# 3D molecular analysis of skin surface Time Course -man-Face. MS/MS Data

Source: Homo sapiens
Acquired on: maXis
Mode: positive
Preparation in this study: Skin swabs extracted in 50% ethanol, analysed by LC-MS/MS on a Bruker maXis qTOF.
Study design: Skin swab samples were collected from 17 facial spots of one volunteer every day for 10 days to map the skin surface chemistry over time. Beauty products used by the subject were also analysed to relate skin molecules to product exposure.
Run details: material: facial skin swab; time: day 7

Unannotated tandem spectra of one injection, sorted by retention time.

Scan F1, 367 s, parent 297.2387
+++ (50-100%): m/z 134.929, 140.186, 142.004, 170.077, 180.110, 181.121, 202.854, 210.240, 221.230, 226.948, 237.109, 237.793, 249.213, 257.257, 269.135, 282.278, 295.155, 295.208, 295.247
++ (15-50%): m/z 150.075, 207.255, 232.951

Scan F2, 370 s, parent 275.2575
+++ (50-100%): m/z 203.106, 221.120
++ (15-50%): m/z 95.871, 105.069, 118.077, 123.038, 161.097, 175.121, 219.163, 220.107, 221.841, 224.869, 233.146, 260.049, 273.114

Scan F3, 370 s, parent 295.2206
+++ (50-100%): m/z 293.212
++ (15-50%): m/z 97.101, 112.123, 139.104, 142.089, 142.987, 158.186, 158.963, 161.038, 183.120, 186.086, 186.176, 199.169, 203.093, 221.145, 257.238, 284.063, 293.182
+ (0-15%): m/z 237.193

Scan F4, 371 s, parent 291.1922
+++ (50-100%): m/z 291.194
++ (15-50%): m/z 180.201, 197.102, 220.932, 238.885, 267.831, 275.263, 289.156
+ (0-15%): m/z 164.070, 193.151, 246.271, 259.314

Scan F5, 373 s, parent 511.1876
+++ (50-100%): m/z 443.206
++ (15-50%): m/z 444.208
+ (0-15%): m/z 142.942, 339.243, 363.245, 364.245, 369.264, 377.301, 379.105, 383.251, 386.233, 388.211, 399.166, 401.184, 436.362, 437.194, 439.153, 443.078, 444.768, 445.198, 461.297, 509.256

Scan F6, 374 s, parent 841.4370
+++ (50-100%): m/z 443.206, 761.483
++ (15-50%): m/z 341.269, 342.274, 444.207, 762.484
+ (0-15%): m/z 144.933, 215.087, 239.833, 265.015, 302.840, 363.241, 380.354, 442.944, 446.207, 487.227, 571.315, 762.572, 763.472, 765.482, 838.580, 839.566

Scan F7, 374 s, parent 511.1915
+++ (50-100%): m/z 443.205
++ (15-50%): m/z 444.212
+ (0-15%): m/z 142.939, 144.008, 147.064, 188.103, 189.093, 235.107, 291.199, 319.216, 339.170, 363.247, 382.869, 419.683, 444.034, 445.194, 446.945, 453.169, 460.007, 461.297, 471.333, 511.184

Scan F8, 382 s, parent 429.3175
+++ (50-100%): m/z 429.315
++ (15-50%): m/z 427.366
+ (0-15%): m/z 133.083, 172.014, 193.924, 203.859, 226.950, 227.197, 266.917, 270.709, 309.277, 310.266, 319.217, 323.308, 339.166, 340.024, 371.164, 409.100, 426.281, 426.360, 427.210, 427.276

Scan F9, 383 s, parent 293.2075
+++ (50-100%): m/z 293.208
++ (15-50%): m/z 145.097, 158.966, 172.029, 189.169, 219.205, 231.210, 250.213, 251.218, 252.722, 255.120, 255.225, 277.206, 277.251, 291.148, 291.228
+ (0-15%): m/z 277.172

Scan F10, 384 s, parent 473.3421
+++ (50-100%): m/z 473.344
++ (15-50%): m/z 143.111, 177.033, 225.019, 227.197, 257.235, 261.093, 325.172, 339.157, 371.851, 407.144, 408.139, 421.299, 439.274, 439.787, 451.285, 453.847, 469.688, 470.931
+ (0-15%): m/z 435.337, 470.223, 471.338

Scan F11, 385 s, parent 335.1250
+++ (50-100%): m/z 335.124
++ (15-50%): m/z 333.329
+ (0-15%): m/z 83.948, 103.077, 166.861, 184.023, 191.165, 269.149, 295.160, 296.161, 297.169, 305.739, 313.184, 317.214, 320.159, 331.838, 332.335, 333.235, 333.273

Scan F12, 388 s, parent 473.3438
+++ (50-100%): m/z 473.345
++ (15-50%): m/z 183.093, 286.211, 329.190, 339.157, 371.160
+ (0-15%): m/z 341.196, 353.803, 363.975, 393.761, 406.159, 469.239, 471.336

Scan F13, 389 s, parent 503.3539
+++ (50-100%): m/z 503.356
+ (0-15%): m/z 205.157, 243.118, 247.735, 301.146, 313.274, 320.213, 340.182, 353.054, 369.165, 396.118, 399.309, 428.409, 439.153, 442.211, 446.440, 459.179, 459.341, 483.386, 484.376, 500.395, 501.277

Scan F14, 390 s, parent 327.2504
+++ (50-100%): m/z 327.252
++ (15-50%): m/z 325.250
+ (0-15%): m/z 89.878, 106.870, 111.042, 135.112, 137.127, 185.026, 217.200, 218.195, 245.223, 245.987, 268.164, 269.169, 275.151, 286.285, 289.155, 307.112, 307.988, 321.154, 323.277, 324.670

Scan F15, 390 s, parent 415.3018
+++ (50-100%): m/z 415.303
+ (0-15%): m/z 135.045, 136.915, 281.143, 283.286, 297.178, 297.283, 301.136, 301.304, 302.141, 310.322, 333.138, 342.948, 353.938, 371.180, 372.012, 380.137, 409.173, 412.093, 412.283, 413.088, 413.276

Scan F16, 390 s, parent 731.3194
+++ (50-100%): m/z 663.337
++ (15-50%): m/z 664.339, 665.338
+ (0-15%): m/z 183.095, 195.062, 229.145, 255.231, 322.100, 543.389, 544.393, 603.125, 605.939, 619.312, 666.333, 694.410, 694.902, 694.919, 706.425, 727.465, 727.545, 728.506, 731.318

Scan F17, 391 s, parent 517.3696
+++ (50-100%): m/z 517.371
++ (15-50%): m/z 143.822, 191.143, 245.133, 276.122, 324.336, 346.155, 387.247, 436.350, 447.909, 481.353, 485.305, 495.291, 500.344, 513.956, 514.290, 514.364, 514.411, 514.602, 514.963, 515.135, 515.299

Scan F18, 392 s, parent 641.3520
+++ (50-100%): m/z 561.397
++ (15-50%): m/z 562.398
+ (0-15%): m/z 540.414, 540.669, 561.328, 563.405, 564.400, 639.409

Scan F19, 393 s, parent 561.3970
+++ (50-100%): m/z 561.395
++ (15-50%): m/z 204.975, 226.948, 233.103, 259.112, 280.872, 285.167, 339.158, 345.200, 346.236, 371.190, 384.202, 387.188, 409.104, 517.390, 540.325, 546.444, 559.325, 559.657, 559.817
+ (0-15%): m/z 153.121, 435.531

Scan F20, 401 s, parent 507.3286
+++ (50-100%): m/z 507.329
+ (0-15%): m/z 112.049, 135.052, 140.077, 171.060, 204.158, 243.177, 254.123, 270.912, 380.183, 396.815, 405.241, 421.223, 429.319, 441.140, 451.353, 469.295, 475.225, 475.295, 501.329, 505.341, 505.804

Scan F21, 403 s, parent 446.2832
+++ (50-100%): m/z 446.287
+ (0-15%): m/z 147.012, 222.174, 254.152, 288.140, 290.100, 293.142, 337.918, 341.222, 362.098, 391.769, 401.145, 411.366, 415.263, 438.932, 443.200, 443.336, 444.257, 444.336, 444.370

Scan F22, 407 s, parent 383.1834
+++ (50-100%): m/z 383.182
++ (15-50%): m/z 380.246
+ (0-15%): m/z 111.912, 139.922, 183.095, 194.021, 194.987, 221.021, 264.908, 271.161, 290.086, 299.156, 310.059, 315.187, 341.233, 350.229, 366.394, 371.697, 377.839, 380.745, 381.240, 381.352

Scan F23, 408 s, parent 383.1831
+++ (50-100%): m/z 383.184
+ (0-15%): m/z 120.161, 143.178, 155.098, 155.979, 219.868, 220.048, 220.837, 239.186, 266.784, 268.020, 276.711, 303.183, 307.677, 314.219, 343.147, 350.195, 359.119, 380.237, 380.336, 381.103, 381.351

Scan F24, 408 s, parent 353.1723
+++ (50-100%): m/z 353.173
++ (15-50%): m/z 351.248
+ (0-15%): m/z 157.889, 159.164, 165.112, 205.120, 243.207, 249.741, 251.117, 276.288, 289.002, 292.722, 295.271, 304.265, 307.181, 331.303, 332.306, 335.248, 335.368, 344.158, 350.276, 351.204

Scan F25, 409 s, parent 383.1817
+++ (50-100%): m/z 383.182
+ (0-15%): m/z 108.075, 142.938, 163.016, 195.128, 236.883, 262.158, 271.161, 284.832, 312.190, 315.193, 315.218, 317.211, 323.659, 339.851, 341.207, 352.938, 359.229, 363.322, 368.897, 380.364, 381.355

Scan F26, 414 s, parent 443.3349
+++ (50-100%): m/z 443.335
++ (15-50%): m/z 319.320, 375.252, 385.308, 417.245, 423.267
+ (0-15%): m/z 103.054, 155.088, 162.966, 211.136, 239.211, 269.247, 322.179, 383.178, 397.308, 409.198

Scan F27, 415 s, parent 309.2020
+++ (50-100%): m/z 309.204
+ (0-15%): m/z 93.068, 151.040, 211.072, 221.192, 238.043, 238.076, 249.078, 251.055, 267.189, 268.197, 275.234, 291.175, 307.112, 307.149, 307.220, 307.245

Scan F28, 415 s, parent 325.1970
+++ (50-100%): m/z 325.198
++ (15-50%): m/z 207.209, 323.259
+ (0-15%): m/z 83.088, 200.951, 268.193, 285.292, 301.038, 303.266, 309.275

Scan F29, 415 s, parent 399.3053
+++ (50-100%): m/z 399.306
++ (15-50%): m/z 76.879, 141.069, 163.151, 176.105, 287.124, 317.273, 365.305, 365.336, 397.312
+ (0-15%): m/z 142.146, 383.298, 383.360, 397.164, 397.244, 397.281

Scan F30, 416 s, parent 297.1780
+++ (50-100%): m/z 297.175
++ (15-50%): m/z 257.152, 263.242, 271.276, 283.256, 294.236
+ (0-15%): m/z 103.954, 221.124, 227.951, 245.229, 257.241, 266.995
